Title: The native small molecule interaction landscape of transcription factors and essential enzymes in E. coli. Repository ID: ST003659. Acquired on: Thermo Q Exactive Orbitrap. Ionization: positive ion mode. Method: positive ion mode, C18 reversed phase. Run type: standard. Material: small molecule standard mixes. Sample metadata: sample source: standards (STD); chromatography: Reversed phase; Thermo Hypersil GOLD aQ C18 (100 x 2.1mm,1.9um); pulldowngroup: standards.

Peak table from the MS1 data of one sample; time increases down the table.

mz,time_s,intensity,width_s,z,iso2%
397.881,63,2.1e4,18,-,-
275.897,63,2.0e4,22,-,-
258.863,63,2.0e4,10,-,-
424.777,63,1.8e4,17,-,-
257.889,63,1.6e4,8,-,-
251.951,64,9.5e4,110,-,-
327.863,64,8.8e4,107,-,-
393.850,64,5.0e4,48,-,-
220.884,64,4.8e4,113,-,-
250.956,64,4.3e4,50,-,-
236.948,64,3.9e4,66,-,-
186.936,64,3.5e4,97,-,-
213.886,64,2.8e4,91,-,-
238.069,65,2.3e5,5,-,-
172.006,65,1.7e5,5,-,-
445.000,65,1.7e5,5,-,-
263.064,65,1.3e5,5,-,-
267.986,65,1.2e5,8,-,-
291.037,65,1.1e5,5,-,-
423.945,65,1.0e5,9,-,-
205.152,65,9.0e4,5,-,-
253.063,65,9.0e4,4,-,-
232.009,65,8.3e4,5,-,-
178.066,65,8.1e4,7,-,-
434.971,65,8.1e4,5,-,-
231.019,65,7.8e4,5,-,-
192.081,65,6.8e4,5,-,-
222.932,65,6.8e4,66,-,-
240.012,65,6.4e4,9,-,-
259.123,65,6.4e4,4,-,-
262.042,65,5.7e4,5,-,-
417.005,65,5.3e4,4,-,-
188.050,65,5.2e4,7,-,-
413.916,65,4.9e4,8,-,-
276.019,65,4.7e4,4,-,-
202.039,65,4.6e4,4,-,-
184.098,65,4.4e4,8,-,-
207.982,65,4.3e4,7,-,-
184.028,65,4.1e4,4,-,-
156.011,65,4.1e4,7,-,-
269.983,65,3.9e4,7,-,-
343.936,65,3.9e4,8,-,-
180.008,65,3.8e4,8,-,-
295.017,65,3.6e4,4,-,-
523.901,65,3.6e4,8,-,-
242.010,65,3.4e4,9,-,-
240.065,65,3.1e4,4,-,-
312.902,65,2.9e4,27,-,-
354.912,65,2.9e4,31,-,-
216.016,65,2.9e4,5,-,-
208.982,65,2.7e4,92,-,-
395.950,65,2.7e4,8,-,-
326.848,65,2.1e4,22,-,-
192.976,65,2.0e4,14,-,-
411.848,65,2.0e4,20,-,-
266.889,65,1.7e4,20,-,-
305.985,66,1.6e5,7,-,-
222.961,66,1.3e5,57,-,-
240.939,66,6.8e4,117,-,-
314.856,66,6.1e4,117,-,-
317.936,66,5.0e4,7,-,-
206.061,66,4.5e4,5,-,-
350.852,66,3.9e4,49,-,-
198.005,66,3.1e4,4,-,-
421.953,66,2.5e4,4,-,-
552.854,66,2.4e4,4,-,-
342.819,66,1.9e4,27,-,-
328.946,66,1.9e4,18,-,-
338.900,66,1.8e4,13,-,-
228.923,66,1.7e4,10,-,-
252.922,67,1.8e5,63,-,-
340.897,67,1.5e5,34,-,-
253.881,67,8.4e4,68,-,-
383.811,67,6.2e4,47,-,-
363.942,67,3.7e4,10,-,-
395.849,67,3.1e4,45,-,-
348.804,67,1.8e4,19,-,-
161.010,67,1.5e4,18,-,-
324.853,68,3.7e4,56,-,-
172.993,68,3.2e4,35,-,-
269.896,68,1.9e4,44,-,-
481.726,68,1.7e4,10,-,-
397.845,69,1.9e5,50,-,-
178.964,69,1.8e5,115,-,-
381.801,69,1.1e5,101,-,-
254.889,69,9.0e4,67,-,-
282.120,69,8.0e4,10,-,-
194.966,69,3.2e4,46,-,-
208.955,69,2.5e4,70,-,-
379.806,69,2.2e4,74,-,-
471.796,69,2.0e4,23,-,-
391.825,69,2.0e4,40,-,-
157.018,69,1.9e4,70,-,-
195.027,69,1.6e4,9,-,-
316.856,69,1.5e4,10,-,-
198.985,70,1.7e5,96,-,-
159.013,70,1.7e5,111,-,-
368.891,70,1.6e5,49,-,-
177.957,70,1.1e5,88,-,-
226.894,70,1.1e5,68,-,-
176.985,70,1.1e5,93,-,-
237.935,70,1.1e5,61,-,-
383.866,70,7.6e4,66,-,-
372.869,70,5.1e4,47,-,-
174.985,70,4.3e4,55,-,-
198.854,70,4.1e4,113,-,-
369.850,70,3.1e4,37,-,-
388.887,70,2.9e4,31,-,-
442.842,70,2.7e4,30,-,-
270.859,70,2.5e4,97,-,-
265.967,70,1.6e4,5,-,-
347.817,70,1.4e4,12,-,-
191.000,71,1.3e5,87,-,-
280.904,71,8.3e4,75,-,-
426.799,71,6.2e4,49,-,-
248.879,71,4.4e4,65,-,-
274.909,71,3.8e4,94,-,-
401.822,71,3.7e4,48,-,-
184.969,71,3.6e4,59,-,-
204.008,71,2.6e4,74,-,-
315.913,71,2.5e4,48,-,-
209.891,71,2.4e4,49,-,-
183.949,71,2.0e4,48,-,-
355.871,71,1.9e4,20,-,-
468.817,71,1.9e4,11,-,-
248.967,73,1.1e5,130,-,-
227.939,73,7.7e4,83,-,-
281.887,73,5.6e4,102,-,-
214.931,73,5.2e4,65,-,-
265.901,73,3.6e4,70,-,-
257.248,73,2.8e4,79,-,-
228.940,73,2.3e4,30,-,-
215.902,73,2.3e4,47,-,-
213.185,73,1.6e4,9,-,-
265.930,74,8.8e4,65,-,-
276.874,74,5.2e4,70,-,-
313.848,74,4.2e4,73,-,-
222.946,74,4.0e4,5,-,-
304.905,74,3.7e4,14,-,-
256.887,74,3.7e4,91,-,-
236.970,74,2.9e4,8,-,-
264.912,74,2.8e4,22,-,-
161.039,74,2.6e4,4,-,-
190.000,74,2.2e4,46,-,-
189.992,74,2.2e4,45,-,-
417.839,74,1.9e4,27,-,-
398.847,74,1.9e4,27,-,-
278.909,74,1.6e4,7,-,-
383.188,74,1.5e4,7,-,-
221.024,75,2.2e5,7,-,-
207.045,75,1.4e5,7,-,-
218.995,75,1.3e5,7,-,-
264.983,75,1.3e5,7,-,-
204.980,75,1.1e5,8,-,-
350.910,75,9.4e4,7,-,-
230.979,75,9.0e4,7,-,-
235.039,75,8.9e4,7,-,-
292.954,75,7.8e4,7,-,-
214.964,75,7.1e4,7,-,-
332.899,75,7.0e4,7,-,-
235.998,75,6.9e4,7,-,-
189.007,75,4.8e4,5,-,-
245.983,75,4.4e4,5,-,-
363.918,75,4.0e4,4,-,-
271.006,75,4.0e4,7,-,-
186.969,75,3.6e4,5,-,-
264.959,75,3.5e4,7,-,-
370.932,75,3.4e4,4,-,-
189.034,75,3.3e4,15,-,-
259.998,75,3.2e4,5,-,-
342.997,75,2.9e4,4,-,-
250.985,75,2.8e4,4,-,-
310.964,75,2.8e4,5,-,-
207.018,75,2.7e4,4,-,-
249.977,75,2.4e4,5,-,-
239.034,75,2.2e4,4,-,-
232.004,75,1.9e4,4,-,-
247.027,75,1.8e4,5,-,-
219.967,76,2.2e4,33,-,-
303.904,77,2.0e4,27,-,-
345.875,77,1.9e4,11,-,-
491.210,77,1.6e4,14,-,-
268.104,77,1.4e4,8,-,-
309.900,78,2.7e4,68,-,-
387.816,78,2.1e4,44,-,-
331.858,78,2.0e4,30,-,-
296.892,78,1.8e4,10,-,-
609.813,78,1.6e4,9,-,-
181.987,79,7.3e4,109,-,-
424.803,79,2.3e4,48,-,-
342.148,80,2.6e4,4,-,-
286.879,80,2.1e4,39,-,-
212.964,80,1.9e4,25,-,-
263.866,80,1.5e4,26,-,-
213.923,80,1.5e4,9,-,-
311.313,80,1.5e4,12,-,-
225.036,81,9.6e4,8,-,-
407.998,81,8.4e4,7,-,-
396.048,81,4.4e4,5,-,-
279.047,81,3.7e4,7,-,-
